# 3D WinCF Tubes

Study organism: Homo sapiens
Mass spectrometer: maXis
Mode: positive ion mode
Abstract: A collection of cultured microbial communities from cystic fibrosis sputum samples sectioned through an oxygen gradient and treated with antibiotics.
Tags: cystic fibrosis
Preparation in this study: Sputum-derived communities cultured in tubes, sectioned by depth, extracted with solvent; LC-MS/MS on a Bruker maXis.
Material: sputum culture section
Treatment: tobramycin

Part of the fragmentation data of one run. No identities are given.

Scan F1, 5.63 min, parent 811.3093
mz,intensity
131.1180,18
184.0759,10
200.0418,9
225.1134,10
274.0822,10
327.1788,10
375.0146,11
380.8733,10
409.1638,16
425.1321,100
426.1436,38
427.1328,32
441.9574,9
743.2276,11

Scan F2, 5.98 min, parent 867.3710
mz,intensity
437.1974,11
438.1928,5
453.1679,100
453.9183,4
454.1723,35
455.1730,11
456.1655,6
456.8113,4

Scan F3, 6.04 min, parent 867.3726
mz,intensity
453.1681,100
454.1709,31
455.1690,12

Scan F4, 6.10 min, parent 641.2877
mz,intensity
119.0841,19
166.0360,14
227.1743,11
228.2647,13
233.0771,43
234.0822,11
300.1105,100
301.1105,25
367.1477,90
368.1541,13
434.1881,41
434.6927,48
437.1913,22
525.1780,12

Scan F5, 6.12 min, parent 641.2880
mz,intensity
119.0826,17
166.0340,24
230.1386,14
233.0743,38
300.1116,99
301.1104,22
367.1501,100
367.6521,68
368.1541,36
391.1052,16
434.1843,39
434.6860,35
437.1933,16
438.1912,21

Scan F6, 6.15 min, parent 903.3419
mz,intensity
241.9310,10
245.1791,14
276.0539,10
439.1913,11
453.1591,14
471.2030,10
489.1364,100
490.1400,24
490.3324,11
491.1338,32
492.1344,18
509.1513,16
746.4505,11
851.5073,10

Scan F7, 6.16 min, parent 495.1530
mz,intensity
85.0374,15
98.9842,17
137.0964,14
165.0072,17
166.0584,15
208.0980,15
252.1570,13
277.0721,13
335.3230,13
437.1945,100
437.2563,13
438.2003,27
438.2504,13
439.2028,15

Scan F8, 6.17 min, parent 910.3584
mz,intensity
363.0966,13
373.0273,13
437.1938,100
438.2005,35
439.2050,13
458.8746,14
459.1898,13
490.1477,16
495.1542,18
499.1638,34
500.1634,21
511.1584,14
624.1415,13
704.2830,14

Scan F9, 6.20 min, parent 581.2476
mz,intensity
108.9873,10
135.0855,10
150.0508,10
166.0978,12
181.8831,11
202.0993,14
240.1498,10
291.9818,10
350.8374,12
366.0451,10
437.1946,100
438.1967,33
479.9286,11
521.1544,14

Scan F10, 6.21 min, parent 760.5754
mz,intensity
129.0681,12
167.0637,12
184.0707,100
277.1807,13
351.2097,12
436.9685,11
437.1909,52
438.1935,16
490.9433,11
613.1390,12
617.1177,12
661.6049,12
758.5637,14
760.5800,17

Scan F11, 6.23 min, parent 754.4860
mz,intensity
133.0830,10
184.0722,46
227.1311,9
251.0846,13
337.2328,10
340.2879,11
357.1398,10
366.6961,12
437.1941,100
438.2026,19
439.1982,13
493.1533,11
559.2166,11
667.0319,12

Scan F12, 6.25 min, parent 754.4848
mz,intensity
123.0865,13
184.0744,21
191.9986,13
204.0939,14
259.9850,14
437.1976,100
438.1949,59
499.2149,15
506.2035,13
519.2795,15
606.0378,16
632.0369,14
680.0269,13
752.1360,17

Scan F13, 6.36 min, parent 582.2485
mz,intensity
119.0835,18
164.9304,13
167.0416,13
175.0373,13
184.0704,14
252.8958,13
303.1140,13
304.1165,13
378.9744,13
393.0339,18
437.1945,100
438.1948,67
455.7749,13
554.2773,13

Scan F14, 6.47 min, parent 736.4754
mz,intensity
168.0649,10
184.0697,23
275.0866,11
322.2788,11
322.3352,9
323.1585,23
324.1615,15
328.8418,9
353.2507,9
353.2769,11
437.1921,100
438.1940,28
439.2036,21
517.1797,10

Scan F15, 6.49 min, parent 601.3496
mz,intensity
322.2719,13
323.1589,100
324.1629,27
325.2651,5
339.2876,4
357.1586,4

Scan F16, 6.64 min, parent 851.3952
mz,intensity
140.0635,9
184.0747,13
200.2076,10
204.0921,12
233.0288,11
253.0191,9
303.1154,9
313.2810,11
323.1617,11
437.1939,100
438.1950,28
438.2663,10
663.6063,15
807.9977,14

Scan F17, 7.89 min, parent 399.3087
mz,intensity
124.9953,11
131.0865,10
133.0603,13
161.0958,11
173.0603,13
187.0703,13
193.0584,12
202.1085,14
211.0596,14
215.1805,12
264.2694,14
319.1931,11
321.2093,13
399.3086,100

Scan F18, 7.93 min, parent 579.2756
mz,intensity
73.0281,8
132.0965,9
136.1158,8
173.0470,9
202.1053,13
226.0569,8
265.2717,8
279.1514,8
336.1388,8
395.3551,11
408.2210,9
422.3545,9
561.2725,8
579.2738,100

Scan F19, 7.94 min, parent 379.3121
mz,intensity
89.0565,11
104.1021,15
124.9974,13
145.0503,16
177.0844,12
182.0780,17
195.0897,28
196.0916,16
219.0524,18
252.1600,11
264.2621,12
313.2039,12
343.2281,13
379.3068,100

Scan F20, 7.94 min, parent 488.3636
mz,intensity
79.0511,17
134.0158,17
161.0577,17
179.0686,16
184.0695,30
192.1338,22
207.0632,21
225.0772,18
228.1329,25
231.1212,21
263.1295,18
305.1527,16
375.1688,19
488.3636,100

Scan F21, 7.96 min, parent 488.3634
mz,intensity
126.1043,42
140.0659,47
163.0797,42
179.0698,45
179.1270,40
180.8953,41
207.0610,51
236.1283,42
243.2870,41
314.1323,51
399.2061,49
426.2457,44
486.2864,58
488.3670,100

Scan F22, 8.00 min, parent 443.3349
mz,intensity
107.0844,11
128.0989,9
132.0804,13
142.0207,9
165.0887,9
167.0331,9
184.0735,10
197.0641,9
228.1328,9
249.1824,11
257.1656,9
261.1277,10
382.3760,11
443.3339,100

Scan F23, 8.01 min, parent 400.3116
mz,intensity
93.0684,38
117.0681,43
143.0912,37
181.0290,39
184.0727,70
215.1420,32
245.0855,45
263.9521,37
264.2623,32
268.2065,39
295.1939,32
311.2997,58
331.6923,47
400.3162,100

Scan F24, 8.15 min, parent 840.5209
mz,intensity
86.0947,13
146.9789,14
163.9997,12
175.1503,13
184.0713,100
339.2871,13
577.5118,20
578.5245,20
579.5302,25
721.4669,15
780.5487,16
782.5658,23
783.5635,16
837.6805,15

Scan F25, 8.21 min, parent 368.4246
mz,intensity
115.9631,7
133.1059,9
149.1295,8
156.1783,8
157.0663,8
182.0576,9
214.0938,12
254.2827,10
256.3003,11
290.3133,8
292.2981,10
324.3281,8
353.1577,7
368.4233,100

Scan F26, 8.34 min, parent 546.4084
mz,intensity
121.0635,16
163.0161,24
184.0705,21
251.1537,34
277.2007,23
283.0764,17
304.1371,22
314.2034,30
318.1552,23
335.0967,29
379.2142,30
397.2183,18
544.4925,29
546.4062,100

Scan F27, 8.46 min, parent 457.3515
mz,intensity
95.0795,17
116.1074,24
125.1328,15
148.9352,15
156.1323,20
170.9948,15
174.1430,17
186.1329,16
244.0036,15
248.1165,19
331.2614,15
384.2283,17
396.0623,17
457.3505,100

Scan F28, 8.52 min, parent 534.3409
mz,intensity
106.0749,14
115.0488,13
132.0898,11
136.1276,13
142.1561,13
210.0557,13
223.1139,17
290.1716,13
350.1611,15
362.1620,12
376.2212,14
422.2160,32
532.3676,12
534.3403,100

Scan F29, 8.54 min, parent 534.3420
mz,intensity
89.0623,16
112.0452,13
119.0830,25
121.0597,14
151.0759,18
167.0657,14
182.0770,14
184.0685,15
265.2724,13
289.9282,15
423.2280,17
475.3299,14
479.2907,14
534.3400,100

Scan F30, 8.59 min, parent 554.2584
mz,intensity
95.0834,15
133.0806,13
150.8873,12
154.0982,15
184.8577,11
199.0729,12
207.1010,14
266.1626,12
286.1317,13
343.6624,15
366.3192,13
373.8719,12
419.1811,30
554.2597,100
